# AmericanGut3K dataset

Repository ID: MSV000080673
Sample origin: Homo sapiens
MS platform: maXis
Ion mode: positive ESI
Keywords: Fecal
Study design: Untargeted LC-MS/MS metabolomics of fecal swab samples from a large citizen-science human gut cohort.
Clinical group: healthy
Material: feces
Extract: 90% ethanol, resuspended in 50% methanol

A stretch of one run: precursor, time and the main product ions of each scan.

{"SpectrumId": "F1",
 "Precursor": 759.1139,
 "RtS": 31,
 "x": [121.0648,138.0912,204.9751,350.9652,393.9720,475.9923,540.0010,621.9215,622.0296,623.0339,624.0218],
 "RelativeIntensity": [32,40,2,2,3,2,4,2,100,16,3]}

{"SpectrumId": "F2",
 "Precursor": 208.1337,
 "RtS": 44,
 "x": [93.0695,125.9862,148.1122,149.1056,166.0454,167.0170,176.0355,177.0660,179.0603,183.9838,194.0951,196.9400,201.8831,208.1366],
 "RelativeIntensity": [31,30,38,100,30,39,59,49,36,26,57,54,61,74]}

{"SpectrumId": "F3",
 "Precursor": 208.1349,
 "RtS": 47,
 "x": [121.0521,161.9943,162.0929,163.1236,168.0891,179.0489,184.9657,189.0711,192.0710,208.1328],
 "RelativeIntensity": [38,22,19,32,26,21,21,21,16,100]}

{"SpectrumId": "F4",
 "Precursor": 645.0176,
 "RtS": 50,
 "x": [244.1333,298.0704,302.0093,364.9698,383.1627,410.9845,421.2408,443.9450,486.9666,506.9053,527.9966,539.3510,607.8969,626.6819,641.5001,643.2475],
 "RelativeIntensity": [67,72,57,55,60,47,100,87,60,40,70,50,70,47,92,87]}

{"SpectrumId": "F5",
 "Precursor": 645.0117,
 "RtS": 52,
 "x": [194.0532,269.1225,294.9620,316.1684,346.9885,357.8412,361.9725,364.0057,447.8668,464.6678,471.9089,481.9437,537.9888,538.9720,548.8832,553.0665,555.8762,583.4382,643.2455],
 "RelativeIntensity": [42,67,100,51,49,56,42,63,42,65,93,77,81,47,63,42,42,60,49]}

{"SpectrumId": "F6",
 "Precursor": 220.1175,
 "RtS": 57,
 "x": [83.0486,85.0686,90.0550,90.9476,116.0332,131.0782,135.0415,142.0828,154.9973,173.1370,174.8969,184.1007,191.0076,202.1098,202.9322,203.1256,204.9359,214.9445],
 "RelativeIntensity": [24,25,100,27,46,29,17,23,24,31,16,49,33,92,24,43,31,18]}

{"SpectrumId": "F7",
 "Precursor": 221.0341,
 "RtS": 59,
 "x": [90.0568,90.9794,91.0580,102.9707,103.0739,116.0298,119.9402,121.0472,132.9759,147.0314,160.0969,163.0371,164.9985,172.9918,174.1092,184.0917,202.1068],
 "RelativeIntensity": [100,30,39,18,33,33,26,28,25,28,34,23,23,28,35,26,66]}

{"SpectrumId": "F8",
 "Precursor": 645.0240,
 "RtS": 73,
 "x": [129.0498,321.0736,322.0058,385.8408,417.9651,507.0102,510.1544,522.7951,553.7805,557.1353,573.9225,575.0027,602.0066,620.1353,622.0347,623.0428,625.2825],
 "RelativeIntensity": [85,74,74,59,74,74,56,59,79,68,53,62,100,59,47,94,56]}

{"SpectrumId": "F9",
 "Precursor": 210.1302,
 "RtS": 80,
 "x": [84.0792,84.9611,143.9949,188.9236],
 "RelativeIntensity": [100,91,44,44]}

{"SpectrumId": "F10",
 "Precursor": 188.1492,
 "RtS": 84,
 "x": [86.0974,89.9377,119.9510,119.9752,126.9459,128.1077,129.1065,142.9692,143.0380,143.0838,145.1085,145.1349,146.1342,148.1023,163.9710,177.0519,177.9793],
 "RelativeIntensity": [11,5,11,9,8,66,12,6,8,9,8,100,11,7,13,8,11]}

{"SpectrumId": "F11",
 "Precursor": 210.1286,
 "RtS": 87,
 "x": [128.0691,154.9408,167.9434,179.1769,194.9892,210.1256],
 "RelativeIntensity": [59,47,47,33,38,100]}

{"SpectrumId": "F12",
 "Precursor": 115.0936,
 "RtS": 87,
 "x": [90.9496,96.0804,115.0919],
 "RelativeIntensity": [59,34,100]}

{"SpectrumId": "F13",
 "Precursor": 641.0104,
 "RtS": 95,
 "x": [267.9420,311.0015,340.7949,366.9453,382.9739,435.9753,454.8543,460.9606,484.3149,498.0274,512.3483,526.6514,538.0118,540.0389,562.4842,595.3735,601.8174,602.0105,604.8695,611.7115,641.0063],
 "RelativeIntensity": [47,40,38,76,40,100,38,49,76,56,36,44,51,40,38,93,40,40,64,47,49]}

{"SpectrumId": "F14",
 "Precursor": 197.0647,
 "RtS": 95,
 "x": [84.9604,138.0927,140.0433,161.0601,179.0474,195.0567,197.0650],
 "RelativeIntensity": [4,4,23,4,5,6,100]}

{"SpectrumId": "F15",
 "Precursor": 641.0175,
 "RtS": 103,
 "x": [103.0088,156.9909,165.9445,226.9149,268.9845,272.9788,288.9479,301.0052,339.2078,395.9694,409.0564,420.8008,461.1507,475.5680,486.8369,516.7524,519.0097,541.0097,551.9335,572.2770,579.4781,582.0142,596.7278,598.1588,601.9667,602.0150,605.5801,641.0179],
 "RelativeIntensity": [44,27,46,26,31,36,40,26,29,31,33,26,30,46,27,53,36,29,36,40,29,27,39,23,30,100,24,86]}

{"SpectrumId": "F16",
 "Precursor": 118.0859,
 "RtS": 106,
 "x": [94.9457,118.0855],
 "RelativeIntensity": [6,100]}

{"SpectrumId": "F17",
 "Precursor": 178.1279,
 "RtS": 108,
 "x": [91.0550,95.0878,117.0872,119.0528,131.0025,159.0055,161.0068,167.0178,174.9815],
 "RelativeIntensity": [10,20,19,100,22,11,11,10,18]}

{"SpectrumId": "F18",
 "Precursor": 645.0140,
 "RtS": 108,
 "x": [82.9429,180.0979,266.8838,403.9846,421.0638,464.1693,503.1396,504.8778,510.9089,519.0087,527.4016,549.1955,571.7643,573.8308,577.0917,597.9610,602.0399,607.2840,619.6631,622.0144,622.5201,641.9958,645.0122],
 "RelativeIntensity": [23,27,32,27,21,23,19,19,18,19,23,17,24,40,20,27,31,24,17,21,17,25,100]}

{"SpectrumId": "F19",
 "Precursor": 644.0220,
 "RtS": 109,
 "x": [109.1008,179.0866,192.9549,207.0335,252.0132,270.0464,284.0551,306.0234,354.9401,394.8421,398.8572,412.4789,430.9447,434.9326,448.0758,455.9769,481.3842,496.9836,517.9926,528.0624,537.0230,540.0001,580.8196,599.9241,601.7645,602.0137,603.0259,622.0339,626.2478,641.0005,641.0468,641.5052],
 "RelativeIntensity": [53,40,51,53,47,34,68,70,49,47,55,43,34,45,38,38,49,36,40,36,77,60,75,49,40,77,36,47,34,72,92,100]}

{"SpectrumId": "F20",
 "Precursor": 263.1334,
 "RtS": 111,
 "x": [95.0851,111.0758,147.0938,216.8757,221.0166,240.9693,241.8684,261.0856,261.1306,263.1358],
 "RelativeIntensity": [7,7,8,5,6,5,7,7,100,41]}

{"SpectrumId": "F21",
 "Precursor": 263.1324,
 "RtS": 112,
 "x": [97.0267,164.1476,200.1021,203.0619,228.0662,238.0471,239.0219,261.0821,261.1287,263.1357],
 "RelativeIntensity": [9,6,6,6,6,5,7,9,100,55]}

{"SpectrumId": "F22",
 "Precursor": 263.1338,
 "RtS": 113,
 "x": [81.0731,114.9327,122.0673,149.0581,158.0957,210.1185,216.9304,217.9967,218.9701,239.0244,240.1323,244.0979,261.1306],
 "RelativeIntensity": [6,6,6,6,4,5,5,4,4,4,6,4,100]}

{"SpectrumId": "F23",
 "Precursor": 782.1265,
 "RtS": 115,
 "x": [143.0689,144.0820,145.0837,161.1075,162.1099,189.0482,192.9679,234.9902,247.9203,403.0928,418.1103,434.4814,468.9362,489.5574,499.1000,500.9684,510.3906,513.8657,551.2795,564.7696,564.9260,602.9274,622.0222,625.0053,638.9263,671.8412,691.0916,701.9435,717.0007,744.2023,745.4219,763.7681],
 "RelativeIntensity": [9,100,8,59,13,4,4,4,3,3,4,6,3,4,3,4,4,3,8,3,3,3,27,4,5,3,4,4,3,3,5,4]}

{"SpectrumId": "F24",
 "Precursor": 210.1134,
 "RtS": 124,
 "x": [96.0432,104.0770,132.1041,149.0216,165.1002,180.1493,194.1205,202.0855,210.1143],
 "RelativeIntensity": [10,4,6,6,5,3,5,11,100]}

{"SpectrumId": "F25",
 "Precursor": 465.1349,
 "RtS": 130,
 "x": [98.9395,131.0016,148.0231,152.0377,160.0409,164.0311,164.0746,165.1041,197.9898,211.0339,224.1014,235.2103,265.1006,283.1111,286.9812,287.1454,320.8925,335.1015,335.1730,336.1692,347.1131,354.0618,357.1485,378.1227,388.6707,389.1497,422.1770,428.0975,430.0360,447.1484,449.5355,462.1885,462.2629,463.1194,463.3070,465.1359],
 "RelativeIntensity": [8,9,11,11,7,7,8,11,10,11,7,7,13,14,8,8,7,8,7,8,9,8,9,9,7,8,10,5,5,11,8,7,5,8,5,100]}

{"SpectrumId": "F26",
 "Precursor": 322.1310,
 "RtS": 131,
 "x": [84.0426,84.0690,96.0484,130.0626,135.0770,164.0678,175.0416,179.0609,184.1115,189.0818,193.0645,195.0013,202.0597,203.1423,205.9864,213.0204,234.0459,235.0709,262.1426,275.1084,290.8292,294.0170,303.1493,304.1118,316.2118,319.1321,320.1396,320.3524,322.1261],
 "RelativeIntensity": [33,36,65,33,42,31,47,51,32,35,25,35,51,47,32,24,22,26,39,29,33,36,40,31,51,35,100,22,44]}

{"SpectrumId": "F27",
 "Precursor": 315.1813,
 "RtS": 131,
 "x": [103.0400,104.0401,131.0710,133.0882,149.0576,154.9378,159.0658,174.9271,175.0951,176.0954,177.1095,192.9812,194.0544,199.1221,205.0323,216.1211,221.1496,222.0215,227.0947,246.0470,247.0856,250.1424,251.1499,260.1696,264.1057,267.0972,268.0984,279.1392,280.1383,284.1850,285.1399,289.1006,292.0402,296.1177,297.1536,313.1691],
 "RelativeIntensity": [48,11,8,19,7,7,6,8,6,10,10,7,7,8,7,8,6,7,6,6,6,11,19,9,10,8,6,21,7,6,9,6,6,6,100,9]}

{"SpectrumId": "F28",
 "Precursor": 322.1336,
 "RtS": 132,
 "x": [87.0449,167.0917,179.0572,193.0636,203.0944,204.1079,207.0566,225.0616,236.0930,246.0913,247.1559,251.0841,254.0540,255.0878,261.1298,262.1387,275.1010,288.0738,303.1048,317.2068,317.9894,319.1337,319.3947,320.1404,320.1949,322.1363],
 "RelativeIntensity": [3,3,4,3,3,4,5,9,4,6,3,5,4,3,3,6,5,3,4,4,3,11,3,100,5,22]}

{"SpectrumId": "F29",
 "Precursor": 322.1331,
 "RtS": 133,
 "x": [144.0806,152.0620,158.0950,179.0580,185.0607,186.9332,199.1660,202.0907,203.1466,212.0139,226.0757,245.9206,253.9905,262.1274,270.9919,275.1378,284.1432,289.1191,291.0672,294.9484,320.1401,320.1929,322.1361],
 "RelativeIntensity": [5,5,6,6,4,3,4,3,4,4,3,5,5,7,3,6,3,3,5,3,100,4,18]}

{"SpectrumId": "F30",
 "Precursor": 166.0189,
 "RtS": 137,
 "x": [79.0503,79.0661,83.0835,88.0285,101.9399,122.0380,124.0468,124.0845,143.0342,149.0173,166.0200],
 "RelativeIntensity": [10,5,7,10,6,11,6,8,10,6,100]}

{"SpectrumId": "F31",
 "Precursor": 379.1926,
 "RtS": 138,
 "x": [84.0466,95.0841,107.0849,133.9577,137.0254,149.9840,161.0676,171.0056,177.1000,188.0347,189.1132,192.0777,197.1658,205.9227,209.0888,227.1794,230.0281,232.1023,242.0848,257.0484,269.1165,271.9799,295.1405,296.9317,298.0709,331.2019,335.2409,353.1815,355.0253,360.1117,361.1348,363.3117,377.0953,377.1403,377.1792,379.1953],
 "RelativeIntensity": [6,11,6,8,7,9,8,9,8,8,8,6,9,8,9,9,6,7,11,12,8,11,9,10,8,7,7,9,8,7,10,8,7,37,17,100]}

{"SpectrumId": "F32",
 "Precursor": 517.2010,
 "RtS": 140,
 "x": [117.9601,120.0811,170.0605,170.0798,174.0405,178.0486,218.1243,229.0900,230.1362,248.0190,270.1866,293.1731,332.1425,336.1444,340.2368,345.0087,364.1845,392.0767,399.1093,409.1350,419.2408,432.9295,433.1367,433.9048,437.2374,447.1401,465.0907,492.0147,492.7445,498.0796,499.1963,500.1889,503.2842,514.1658,515.1232,517.2007],
 "RelativeIntensity": [7,9,8,6,7,9,9,8,6,11,8,6,10,9,8,7,5,12,8,6,6,7,7,9,24,7,11,6,10,8,20,6,6,8,9,100]}

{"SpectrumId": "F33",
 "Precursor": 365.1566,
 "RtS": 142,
 "x": [95.0494,120.9921,145.1343,158.0910,169.0490,182.0791,190.1183,202.1140,258.0533,305.1579,320.9926,348.1900,363.1605,365.1567],
 "RelativeIntensity": [2,3,2,3,2,5,3,2,3,8,2,3,100,97]}

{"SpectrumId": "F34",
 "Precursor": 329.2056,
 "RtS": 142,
 "x": [87.0452,89.0594,90.0631,133.0853,134.0877,151.0962,177.1115,178.1165,195.1241,221.1382,239.1473,240.1581,283.1761,327.1494,327.1992,329.2046],
 "RelativeIntensity": [5,84,4,100,6,3,24,3,2,5,7,2,6,3,71,6]}

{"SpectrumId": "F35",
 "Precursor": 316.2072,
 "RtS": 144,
 "x": [102.0908,115.0436,121.1060,123.1155,124.1178,125.9498,126.0539,128.1105,150.1038,159.1162,171.1180,184.1719,184.9289,197.0907,200.0817,201.0489,203.0154,203.0668,203.1118,212.0770,217.1152,238.0819,242.9939,254.0750,255.2334,270.0969,293.8919,296.0931,301.9813,307.1066,314.1017,314.1944,316.2118],
 "RelativeIntensity": [55,4,3,25,3,3,6,4,5,4,5,4,3,4,5,5,4,3,3,4,3,3,3,3,4,3,4,4,5,4,3,3,100]}

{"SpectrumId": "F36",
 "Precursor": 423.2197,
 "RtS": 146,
 "x": [115.9701,129.0690,178.9381,196.0456,197.0448,198.1064,206.0571,213.9441,214.1201,225.0354,237.0263,243.1329,246.1126,248.0324,251.0307,270.1068,279.1799,286.8548,290.1777,291.1263,319.1621,326.1403,333.1408,350.1458,356.9205,362.0696,381.0523,388.1387,399.1272,405.0406,405.1787,409.0969,421.0990,421.1601,421.2276,423.2148],
 "RelativeIntensity": [8,5,7,10,10,8,6,11,6,8,6,9,7,8,6,6,10,9,8,8,8,12,7,5,5,6,6,6,8,5,6,6,7,13,5,100]}

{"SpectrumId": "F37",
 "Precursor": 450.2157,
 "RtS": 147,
 "x": [119.0176,121.0288,124.0791,146.0936,151.0388,152.0956,185.0464,195.0652,196.0661,211.8976,221.1372,224.1154,238.0941,246.1190,271.1350,289.0317,292.0869,297.1403,308.0597,308.9674,317.1526,327.1979,334.1666,341.2287,348.1989,359.0864,367.2460,391.1360,394.0722,401.2307,409.0818,427.0258,442.0931,447.1138,447.2316,450.2131],
 "RelativeIntensity": [6,7,7,6,20,8,6,100,18,6,8,5,6,6,5,7,9,7,7,6,8,5,6,7,5,6,10,20,7,5,6,9,9,9,6,44]}

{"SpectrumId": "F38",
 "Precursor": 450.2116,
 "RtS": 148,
 "x": [87.0448,151.0389,152.0457,164.0066,167.0648,195.0387,195.0653,196.0702,197.0690,214.1091,277.1313,285.1493,296.0477,304.1972,305.1625,311.0012,318.1281,336.0412,336.1079,341.1036,348.9216,355.9430,371.6529,391.1357,392.1482,393.0345,402.4742,406.1555,407.1885,417.1804,428.1523,430.2102,441.1258,448.1964,448.2817,450.2160],
 "RelativeIntensity": [7,35,9,9,8,9,100,16,11,6,6,11,7,12,7,10,7,7,12,7,7,10,9,32,13,10,10,10,14,10,6,8,9,17,10,60]}

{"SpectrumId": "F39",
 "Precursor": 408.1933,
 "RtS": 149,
 "x": [116.0756,136.1189,163.0370,164.0193,171.0747,181.0447,187.0334,193.0921,196.0722,220.0773,227.0927,228.0985,234.0939,249.1255,253.0552,255.0182,262.1125,265.1773,274.1133,290.1441,318.1869,320.0913,323.1957,326.1424,347.0896,360.9852,361.1760,363.1606,364.1056,379.1221,387.1942,390.1606,390.8451,391.1000,391.1944,406.1740],
 "RelativeIntensity": [37,31,49,24,25,100,36,69,32,37,28,33,27,31,36,31,47,32,56,31,31,41,24,36,72,57,27,40,36,32,36,36,31,28,44,87]}

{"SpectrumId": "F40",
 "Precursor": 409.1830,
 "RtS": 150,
 "x": [213.9597,349.1842,360.9671,407.1885,409.1827],
 "RelativeIntensity": [2,10,2,100,76]}
